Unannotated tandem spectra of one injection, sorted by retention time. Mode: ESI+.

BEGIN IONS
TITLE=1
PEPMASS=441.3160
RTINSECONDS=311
100.1121 10
114.0922 21
170.1527 41
182.1596 15
183.1887 7
184.1070 7
184.1711 17
197.1344 6
198.1503 100
199.1516 14
209.1644 25
209.1799 6
210.1412 24
210.1502 83
211.1535 13
223.1449 5
227.1747 18
227.1876 6
228.1557 14
228.1674 15
238.1888 8
244.1950 7
244.2056 12
297.2515 54
297.2675 17
298.2569 12
314.2835 24
326.9886 9
336.2344 7
337.2130 9
354.2379 9
360.1778 6
406.1385 5
424.3143 17
424.3350 11
425.3232 6
END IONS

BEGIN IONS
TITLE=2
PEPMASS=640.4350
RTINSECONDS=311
114.0954 17
196.1357 9
210.1507 13
224.1736 11
227.1769 10
271.0849 9
300.2699 10
301.1013 8
311.2422 15
313.0472 8
324.2164 14
343.2247 10
392.2861 19
393.2712 12
397.2801 8
410.3143 12
428.8874 7
442.3308 19
455.2053 7
457.3491 12
465.6836 9
489.2396 8
513.4064 21
524.3621 7
525.9258 8
540.3921 8
549.2776 10
583.4006 9
605.4235 8
611.3041 7
622.1999 9
622.4544 100
623.4407 45
623.4656 36
624.7766 7
633.2896 7
END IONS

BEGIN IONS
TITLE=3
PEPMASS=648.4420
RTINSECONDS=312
101.0617 47
172.1321 39
187.1347 54
323.2439 59
365.1273 59
367.0451 39
367.0883 75
367.1993 47
368.0638 48
432.1842 52
448.8331 50
465.8099 44
490.6505 52
517.2168 47
551.2770 43
577.3953 100
577.4168 84
585.9434 68
585.9620 67
587.8812 50
613.8723 45
631.3251 72
633.3802 39
640.9309 47
END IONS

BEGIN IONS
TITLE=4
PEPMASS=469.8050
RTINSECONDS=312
96.0871 7
114.0920 100
115.0971 8
155.1296 12
196.1709 14
205.1723 8
208.1329 9
209.1640 15
210.1456 31
210.1581 14
211.0733 8
212.1714 10
212.9922 7
213.2048 9
219.1576 8
220.1926 9
223.1439 8
227.1762 12
228.1632 43
229.0814 8
245.1879 11
268.2138 25
275.7074 9
285.1826 9
285.2536 8
322.2563 18
323.2411 15
324.7555 19
325.2595 7
327.2948 7
333.2676 9
337.2096 10
341.2492 17
439.3740 13
453.3409 7
454.3342 7
END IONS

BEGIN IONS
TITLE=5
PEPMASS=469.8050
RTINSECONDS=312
100.1105 13
112.1122 7
114.0923 100
116.0765 11
178.1257 10
196.1719 9
196.1820 8
207.0707 9
209.1648 21
210.1517 19
210.1650 9
212.1740 14
213.1943 7
227.1740 12
228.1633 42
268.2175 54
275.2029 9
275.6986 9
276.7248 12
277.7419 13
322.2528 13
323.2448 9
324.7558 31
324.7752 14
325.2523 15
325.7645 10
334.1373 7
341.2506 15
342.2513 7
348.2697 7
365.7325 8
388.2918 8
435.3438 10
436.3239 13
439.3617 17
440.3752 9
END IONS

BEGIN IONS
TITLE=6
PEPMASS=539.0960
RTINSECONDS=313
114.0930 3
291.0654 85
292.0566 2
292.0692 7
396.3398 2
412.3243 3
453.1075 4
453.1270 9
454.1114 3
454.1285 2
495.1283 100
496.1307 21
510.1966 2
522.3698 2
END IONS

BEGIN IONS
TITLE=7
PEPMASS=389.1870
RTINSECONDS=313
112.1137 17
114.0933 100
121.0630 10
137.0673 8
151.0796 10
156.1341 13
196.1618 8
196.1823 8
200.0781 14
205.1310 9
205.1414 12
207.0696 12
209.1604 10
209.1724 12
210.1407 9
212.1662 8
213.1993 14
215.0835 14
227.1744 7
228.1568 10
228.1738 9
259.1519 31
259.1624 15
280.6989 20
290.1764 8
303.1822 9
308.2035 16
323.2290 16
331.1744 49
331.1857 33
348.1377 7
349.1574 12
349.1983 14
366.1435 8
372.2374 19
389.1842 18
END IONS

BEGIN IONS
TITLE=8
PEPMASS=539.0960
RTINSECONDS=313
100.1163 3
291.0645 85
292.0681 13
300.2693 3
312.0660 2
340.2650 2
453.1065 7
453.1234 10
454.1274 3
466.3406 2
495.1288 100
496.1287 17
496.1840 5
498.2242 2
499.1727 3
522.3760 2
END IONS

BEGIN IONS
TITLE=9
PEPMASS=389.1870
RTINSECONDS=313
100.1224 12
112.0789 10
112.1195 13
114.0916 96
133.0939 8
142.1242 8
147.1159 13
148.0761 9
162.1080 15
186.0914 10
228.1726 15
232.1367 11
251.2053 9
254.0879 13
259.1520 100
265.0992 15
273.1433 11
277.1067 10
289.0923 10
290.1440 9
307.1208 10
308.1493 9
321.2663 10
322.2375 13
324.2481 10
331.1732 58
331.2032 18
331.6808 18
332.1719 10
340.2685 15
343.1502 14
345.2262 16
348.1443 13
349.1299 12
349.1583 9
360.0839 10
END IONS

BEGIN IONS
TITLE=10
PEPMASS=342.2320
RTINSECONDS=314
58.0678 23
81.0693 13
81.0757 13
84.0831 14
90.0570 7
95.0817 8
114.0852 11
114.0925 38
123.1167 39
139.1137 7
140.1422 23
140.1487 20
142.1405 12
149.0285 10
150.0349 16
159.0991 7
160.9903 8
167.0397 9
184.1732 20
204.9787 18
204.9880 18
210.1485 8
217.0823 11
220.0952 8
220.1065 10
220.9539 12
221.1073 100
233.1239 10
260.1034 8
260.1646 10
260.1730 8
261.1586 20
265.0907 11
296.0798 9
325.1637 7
325.2381 8
END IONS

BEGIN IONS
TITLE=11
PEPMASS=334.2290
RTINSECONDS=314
69.0466 19
96.0796 18
107.0453 16
110.0647 9
114.0904 85
114.1004 25
115.0982 19
142.0895 15
149.0323 25
155.1293 17
162.1397 12
163.1044 17
167.0194 10
183.0808 15
184.1750 11
193.0573 12
194.1531 11
205.1152 10
207.1672 10
209.1680 12
219.0446 100
219.0556 23
221.0595 11
227.1823 13
236.0993 12
245.2116 14
252.1245 12
253.1563 10
256.8633 12
277.1125 17
289.1971 11
299.1142 10
316.2269 10
325.7029 12
326.2841 13
334.2311 30
END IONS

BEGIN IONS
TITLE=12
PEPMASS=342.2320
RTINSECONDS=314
58.0626 22
58.0693 13
81.0666 15
81.0705 36
95.0832 15
107.0919 12
114.0917 71
122.0311 12
123.1105 16
123.1206 79
139.0621 22
141.1127 18
162.0572 16
169.0466 19
181.0902 26
184.1711 38
184.1831 16
185.1271 26
200.1291 14
209.1650 12
209.1727 14
213.1992 16
217.1189 13
220.9524 14
221.1072 100
221.1172 44
222.1142 33
260.1177 23
260.1638 65
260.1749 18
261.1598 16
261.1746 25
270.1148 14
271.1491 47
297.2488 16
324.1915 20
END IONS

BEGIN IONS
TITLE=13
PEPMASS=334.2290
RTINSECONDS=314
69.0435 13
91.0534 10
97.0699 10
100.1124 18
106.0433 13
113.1128 12
114.0910 93
115.0718 9
115.1007 12
119.0853 11
131.1166 12
132.0483 8
146.0717 11
154.1607 10
163.0025 9
180.1448 8
185.0844 15
191.1073 9
206.1197 27
216.0711 11
219.0458 100
223.1421 13
226.1816 8
228.1718 8
235.0820 10
247.1356 12
250.1230 15
252.0683 11
253.1603 45
262.1095 9
272.0586 10
277.1062 8
283.2428 13
307.0676 10
316.2258 10
317.1348 13
END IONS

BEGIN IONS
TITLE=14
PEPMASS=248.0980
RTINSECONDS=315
102.0346 4
121.0286 9
130.0293 44
148.0407 40
149.0237 100
149.0464 3
150.0273 5
END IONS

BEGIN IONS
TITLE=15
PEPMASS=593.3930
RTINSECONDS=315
114.0941 30
173.0939 19
210.1507 16
228.1617 24
245.1860 18
320.0686 31
330.2164 22
340.2596 17
340.2710 21
341.2476 17
342.2639 22
352.7550 25
367.2192 17
407.7867 22
408.2968 17
408.7765 29
448.8282 18
455.8158 17
464.3330 22
464.8254 42
465.8226 23
472.8547 21
473.3358 18
520.8738 67
521.3701 100
521.8732 83
522.2903 24
522.3610 25
529.8865 90
530.3824 27
552.1516 24
575.3165 18
576.2442 24
584.4099 53
584.9125 41
585.3764 28
END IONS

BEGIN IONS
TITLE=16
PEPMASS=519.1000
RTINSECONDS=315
73.0285 37
100.0801 75
114.0919 65
142.0911 37
164.1502 43
195.0738 60
204.1398 40
210.1448 44
210.1529 47
212.1516 34
224.1335 58
233.0693 40
233.0862 59
253.0022 38
261.0226 33
269.0826 52
274.7094 39
325.2546 39
335.1884 36
336.2295 66
348.1415 35
358.2698 47
365.1948 33
381.3094 55
381.8102 58
384.2081 81
396.8105 69
413.2189 45
435.3416 34
438.3118 47
439.3555 37
445.3425 84
458.3389 44
464.6618 36
474.1343 43
501.3270 100
END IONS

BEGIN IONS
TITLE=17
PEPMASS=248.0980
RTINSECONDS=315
93.0352 3
102.0335 2
121.0290 9
130.0291 37
148.0393 33
149.0242 100
150.0290 4
END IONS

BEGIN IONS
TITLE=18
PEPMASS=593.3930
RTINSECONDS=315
114.0957 28
207.0585 23
210.1569 22
228.1598 23
241.1595 20
242.1495 21
315.2582 20
343.2407 22
353.0830 25
399.2823 35
407.7894 27
408.2918 60
408.7910 33
450.7510 23
452.3760 25
455.8171 29
464.3331 77
464.8199 51
464.8474 73
465.3277 35
473.3515 24
473.8413 34
512.3402 22
512.3632 21
519.3721 22
520.8762 52
521.3717 100
521.3942 22
521.8515 22
521.8655 82
529.8727 69
530.3757 24
584.4319 26
585.3975 22
585.4249 20
593.3871 77
END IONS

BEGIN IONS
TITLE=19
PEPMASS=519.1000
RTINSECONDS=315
114.0985 77
127.0722 47
135.0923 36
194.1780 32
207.0727 59
210.1469 51
211.1550 52
221.1020 50
268.2173 51
273.1023 34
275.7201 61
276.7278 46
292.0955 47
309.2174 39
312.1341 37
324.7329 37
324.7627 79
334.7507 55
336.2379 37
338.2134 33
340.2675 45
343.3059 34
373.1381 50
376.1880 71
381.2859 100
381.3085 32
384.1927 34
388.2914 65
388.7925 34
400.1740 35
404.7390 33
417.3193 71
447.3513 42
465.2362 39
488.8101 34
END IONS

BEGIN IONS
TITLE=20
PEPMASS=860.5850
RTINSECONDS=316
143.1142 1
225.1606 2
283.0944 1
293.0728 2
327.1382 2
360.0690 1
363.0842 1
376.2328 1
405.2362 1
416.1440 1
432.1226 1
443.0442 1
444.1205 1
571.0388 1
581.0900 1
601.2663 1
619.8057 1
623.8604 1
637.7834 1
666.4980 1
673.3370 1
674.0775 1
702.7725 1
734.4893 2
747.2581 1
753.8099 1
755.1538 1
762.2826 1
825.0879 1
830.4809 2
835.3334 2
838.9615 1
840.4435 1
842.4120 1
845.6396 1
860.5839 100
END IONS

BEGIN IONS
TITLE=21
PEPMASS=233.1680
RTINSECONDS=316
69.0427 27
69.0508 75
91.0496 49
91.0549 31
94.0174 27
100.9925 30
102.0380 29
105.0365 26
108.0688 27
115.0546 28
119.0872 30
122.0454 24
128.1089 26
129.0699 26
131.0543 32
135.0792 23
135.0880 93
142.0652 24
145.0986 100
146.0621 29
150.0599 42
151.1171 49
151.1277 88
151.1369 42
152.1050 45
152.1132 24
153.1040 37
156.0216 24
159.0333 94
160.0593 70
184.1406 56
205.0941 63
215.0235 27
217.0885 40
218.0878 56
221.0862 27
END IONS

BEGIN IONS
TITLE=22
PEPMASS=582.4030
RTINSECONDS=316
114.0910 92
128.0774 29
149.0280 36
210.1497 97
210.1594 44
211.1513 32
228.1568 30
241.1548 55
275.2036 34
333.2819 30
337.2151 34
341.2472 37
355.2337 35
380.7991 41
381.2927 34
381.7978 33
387.7975 30
388.2924 76
388.7909 68
396.7984 93
436.3137 36
438.3425 58
439.3680 29
445.3293 35
453.3440 69
454.3390 100
460.3290 56
501.3691 81
501.8667 79
508.8746 30
510.3717 54
510.8694 30
573.9152 63
END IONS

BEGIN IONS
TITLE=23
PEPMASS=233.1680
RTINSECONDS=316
69.0453 46
98.9813 11
100.0177 12
104.0462 11
105.0736 17
106.0612 11
107.0493 15
109.0265 12
117.0475 11
118.0546 11
119.0737 13
135.0840 49
136.0770 11
137.0177 12
137.0637 11
142.1005 22
145.0773 11
149.0260 16
149.0849 14
150.0249 28
151.0989 23
151.1234 100
152.0540 23
157.0255 15
158.0664 11
160.0844 22
162.1335 19
163.0699 11
163.1218 12
163.1300 12
174.1253 12
182.0890 13
182.1001 21
186.0974 19
218.1025 41
219.1174 39
END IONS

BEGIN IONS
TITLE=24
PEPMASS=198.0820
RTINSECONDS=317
83.0804 8
83.0856 6
83.0927 35
87.9528 6
93.9873 13
98.0185 40
98.0235 100
98.0302 48
99.0065 21
99.0127 19
99.0239 8
99.0292 8
99.0853 13
102.0466 11
109.0317 6
111.0103 6
115.0455 7
115.0523 12
116.9737 22
117.0415 7
120.0663 7
127.0505 7
128.0613 11
138.0338 11
142.0758 10
143.0851 6
155.0456 8
166.0620 7
166.0805 6
170.1597 24
171.0406 7
171.0554 6
180.0559 8
182.0704 9
182.1002 7
189.0614 8
END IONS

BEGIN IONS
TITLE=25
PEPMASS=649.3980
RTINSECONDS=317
86.1015 46
161.1208 95
184.1172 47
231.1574 46
259.1443 51
295.1343 38
357.1924 48
358.7379 41
377.2251 38
385.2199 72
446.2484 61
461.1661 58
468.9210 48
472.2635 96
513.2514 42
535.3967 39
577.4141 54
606.3221 38
606.4003 43
614.2969 48
620.2568 43
620.4009 100
622.8011 68
631.2839 63
636.2470 52
639.9208 39
641.4398 68
END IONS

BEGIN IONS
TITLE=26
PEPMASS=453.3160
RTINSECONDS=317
100.1128 23
112.1109 14
114.0924 44
142.0276 9
156.1058 12
164.1491 18
182.1595 14
189.1049 14
196.1695 23
210.1463 17
210.1561 30
220.1875 48
227.1746 12
228.1534 11
276.7299 56
277.2256 26
309.1023 9
322.2457 11
324.2698 13
333.2647 14
333.2889 9
340.2650 15
341.2337 9
345.7019 13
354.1439 11
354.2454 9
373.2212 10
381.2972 19
384.1972 11
389.8170 100
390.3161 38
410.2721 9
411.7401 10
417.2147 9
435.3346 16
445.7849 11
END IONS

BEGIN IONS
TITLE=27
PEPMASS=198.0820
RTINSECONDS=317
55.0549 13
56.0569 3
69.9352 3
70.0259 3
70.0334 4
72.0069 3
72.9853 3
79.0559 3
82.0261 3
84.0921 5
91.0542 3
95.0027 3
96.9389 4
98.0261 100
99.0098 16
99.0310 3
101.1137 6
115.0512 14
115.0604 16
115.9655 5
116.9771 11
120.0450 6
128.0465 3
128.0620 3
134.0907 3
138.1322 10
143.0602 4
144.0794 8
152.0608 6
157.0289 7
157.0956 8
162.0943 7
168.0538 4
171.0460 5
182.1004 5
196.0771 4
END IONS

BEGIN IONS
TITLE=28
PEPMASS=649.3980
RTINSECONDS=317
112.1196 20
133.0927 100
177.1113 29
178.1259 26
203.0488 23
205.1533 20
244.1266 18
245.0953 18
260.0926 20
286.0697 21
329.1635 31
351.2107 42
354.1544 21
372.2464 43
394.1866 30
435.1310 18
450.3835 20
481.2127 24
483.2458 19
525.8719 40
531.3411 21
535.3823 40
551.1171 25
565.3666 27
576.8641 42
577.4183 23
577.9149 38
580.4061 36
587.3835 24
633.3665 36
640.9627 28
641.9612 19
644.1446 20
END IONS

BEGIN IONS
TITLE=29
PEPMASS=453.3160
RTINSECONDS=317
100.1123 15
100.1189 13
109.0306 14
114.0895 27
114.0960 20
133.0876 15
196.1654 29
210.1525 15
211.1946 27
220.1817 27
258.2202 15
268.2250 26
276.7255 52
276.7347 23
277.2303 33
322.2497 31
323.2354 17
324.7646 30
333.2622 28
333.2800 53
333.7731 14
333.7837 13
343.3110 20
345.7800 26
372.1732 17
381.2975 13
384.7188 18
389.8148 100
390.3130 45
390.8134 15
390.8362 20
421.3660 13
435.3199 16
435.3346 16
437.3235 13
439.3678 23
END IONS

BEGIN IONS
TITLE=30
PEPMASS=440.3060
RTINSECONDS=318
97.0694 7
111.0465 7
114.0915 100
114.1018 19
115.0951 9
155.1297 9
157.0536 6
166.1223 9
182.1493 11
196.1306 5
196.1391 7
196.1677 6
209.1622 12
209.1746 29
210.1481 22
210.1573 7
213.1929 6
220.1824 16
220.1924 5
227.1674 9
227.1814 11
228.1632 9
266.2132 5
267.7258 12
268.2139 28
276.7296 8
305.1968 5
324.1140 6
327.1757 6
328.2024 6
339.1812 8
343.3150 6
378.3090 6
423.2006 8
423.2596 6
423.2777 6
END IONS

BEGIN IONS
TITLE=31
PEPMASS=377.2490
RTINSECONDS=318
100.0784 30
100.1121 37
100.1190 23
101.0751 14
112.1098 13
112.1178 11
113.1261 13
114.0923 100
121.1137 10
126.0571 10
138.1290 28
145.0241 10
146.1007 11
166.1219 16
177.1442 9
182.1595 22
195.1867 10
196.1701 30
209.1650 24
210.1511 16
213.1620 13
213.1945 69
223.1492 11
225.1610 10
265.0312 10
265.2355 21
282.2570 30
286.2361 10
291.1552 22
294.0869 14
304.2279 11
317.2659 9
327.2805 12
337.1801 10
343.3167 11
377.2514 14
END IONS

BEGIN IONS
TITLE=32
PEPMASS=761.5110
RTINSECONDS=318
215.1495 1
243.1427 3
287.1928 1
330.1646 2
358.1653 1
393.1735 1
394.2139 1
395.1331 1
477.2027 1
480.2917 1
485.1493 1
488.2087 2
517.3508 1
543.1630 2
549.0796 1
588.2719 1
600.2790 2
614.2463 1
630.3472 1
647.1953 1
652.1818 1
657.4379 1
673.8371 1
700.4306 1
701.7604 1
705.9262 1
708.3463 1
739.9935 1
744.2717 2
744.3626 1
761.5171 100
END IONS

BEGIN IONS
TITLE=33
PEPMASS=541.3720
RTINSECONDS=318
101.1198 13
114.0937 32
114.1025 13
170.1612 13
184.1740 30
196.1726 22
210.1434 15
210.1544 14
213.1985 12
228.1641 48
266.2153 18
270.1410 13
283.2397 20
286.1248 30
340.2595 46
341.2420 62
341.2588 30
342.2419 15
393.2751 12
397.1533 16
397.2921 16
397.3185 14
403.1895 17
410.2991 22
414.3320 20
414.3481 13
425.3204 12
425.8653 12
438.3235 13
439.3304 12
476.7186 12
523.3675 21
523.3976 100
524.3731 44
524.4016 17
525.3871 13
END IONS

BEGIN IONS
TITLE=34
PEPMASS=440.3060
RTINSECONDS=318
100.0767 10
100.1169 9
114.0889 83
114.0964 100
138.1268 6
155.0768 6
155.1334 6
162.1144 7
195.1559 6
196.1697 25
209.1706 12
210.1507 36
212.1739 32
213.1844 7
213.1985 9
227.0337 10
227.1821 20
228.1621 24
266.2132 11
268.2126 32
268.2267 6
268.7138 7
279.2099 12
283.2351 8
284.2271 6
297.2469 8
322.2374 6
322.2538 9
327.3041 8
337.2184 11
341.2326 10
355.1714 8
396.3241 9
396.3448 9
436.3259 11
440.3025 7
END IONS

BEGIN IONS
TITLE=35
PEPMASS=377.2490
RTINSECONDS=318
58.0703 7
100.0753 16
100.1074 6
100.1132 22
101.0874 12
112.1123 7
114.0930 100
121.0992 5
138.0598 6
138.1336 8
150.1019 8
162.1196 7
166.1338 11
169.1530 9
180.1217 5
187.1958 6
196.1686 8
196.1765 17
205.1704 6
209.1606 7
210.1521 7
213.1614 12
213.1952 15
227.1816 8
246.1215 5
247.1996 9
251.2236 6
265.2175 6
265.2278 27
266.2153 5
279.2094 7
282.2559 20
332.2351 7
337.1359 7
360.0931 6
377.2460 11
END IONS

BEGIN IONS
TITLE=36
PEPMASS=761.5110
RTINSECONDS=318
171.1088 2
241.1402 2
303.0421 3
317.1500 2
320.1700 1
331.1545 1
371.8964 2
376.2195 2
389.1197 2
406.3229 1
448.2298 2
453.2016 1
465.2437 1
490.2871 1
520.5913 1
521.2346 1
536.2726 1
550.2337 1
564.2252 1
587.3412 1
594.8651 2
597.8857 1
599.1487 2
608.1385 2
632.5374 2
645.6818 1
651.2363 1
664.4390 1
681.5206 2
693.8895 5
705.9949 3
711.3626 2
725.2618 2
732.5092 2
761.5154 100
END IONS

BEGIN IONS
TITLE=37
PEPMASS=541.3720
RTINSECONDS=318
84.0857 8
114.0873 14
114.0940 13
196.1724 24
196.1855 13
210.1510 19
211.1629 16
228.1700 32
266.2141 8
278.0730 10
279.2068 8
300.2700 12
312.2436 10
323.2314 13
339.2766 13
340.2586 47
341.2504 100
342.2520 16
358.2991 9
379.2939 11
393.2811 8
396.3143 8
397.3008 8
397.3160 11
398.3090 7
410.2551 10
411.2809 19
414.3342 12
415.3463 7
451.1994 8
499.2716 13
506.3501 14
523.3878 45
524.3759 36
524.3962 21
531.7982 8
END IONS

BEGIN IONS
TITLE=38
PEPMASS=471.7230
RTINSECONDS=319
112.0802 34
114.0896 65
151.0672 41
179.1037 37
210.1721 35
213.0867 44
225.0959 36
227.1770 45
240.1147 53
241.1297 40
243.1607 46
283.2359 35
289.1266 100
296.1232 49
299.1553 42
306.1379 62
331.1317 34
347.6598 40
357.2127 43
368.1677 35
372.1770 35
407.7733 35
418.2536 35
453.3334 51
454.2802 46
467.3705 43
END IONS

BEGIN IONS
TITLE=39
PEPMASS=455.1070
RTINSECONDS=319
91.0581 31
93.0762 66
112.1146 35
114.0930 100
145.1439 28
151.1250 23
163.1117 22
193.1416 49
208.1083 32
209.1677 29
210.1517 28
212.0857 38
224.0641 24
227.1789 28
229.1528 28
241.1634 36
267.1107 29
277.1095 33
277.2312 33
281.1919 23
306.2062 29
322.2473 24
323.1258 22
326.2739 21
342.2551 27
346.3319 22
362.1856 27
374.1774 23
382.2150 25
391.3156 27
403.8494 27
407.1727 22
415.2987 33
427.3834 39
437.2099 22
437.2293 25
END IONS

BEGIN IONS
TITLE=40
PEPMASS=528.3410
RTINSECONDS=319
147.1165 10
193.0716 10
207.0635 19
207.0743 10
210.1513 68
227.1754 13
228.1616 100
245.1884 11
245.2006 11
253.7165 20
265.1096 10
266.2096 48
284.2264 31
291.9044 15
294.1671 10
320.1769 22
322.2689 11
325.0066 11
364.2968 12
368.7732 11
392.2824 13
392.2950 14
393.2698 31
393.2885 44
394.2847 19
400.3209 12
401.3168 10
410.3097 13
411.2822 55
411.2985 21
413.1915 10
415.2651 11
447.1781 10
474.2767 16
485.3196 19
510.3734 20
END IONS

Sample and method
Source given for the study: cover crops
Preparation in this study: Root exudates analyzed by UPLC coupled to Xevo G2-XS Q-TOF mass spectrometer in fast DDA mode.
Material: root exudate
Data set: CoverCrop RootExudates LCMS/MS DDA
Tags: cover crops
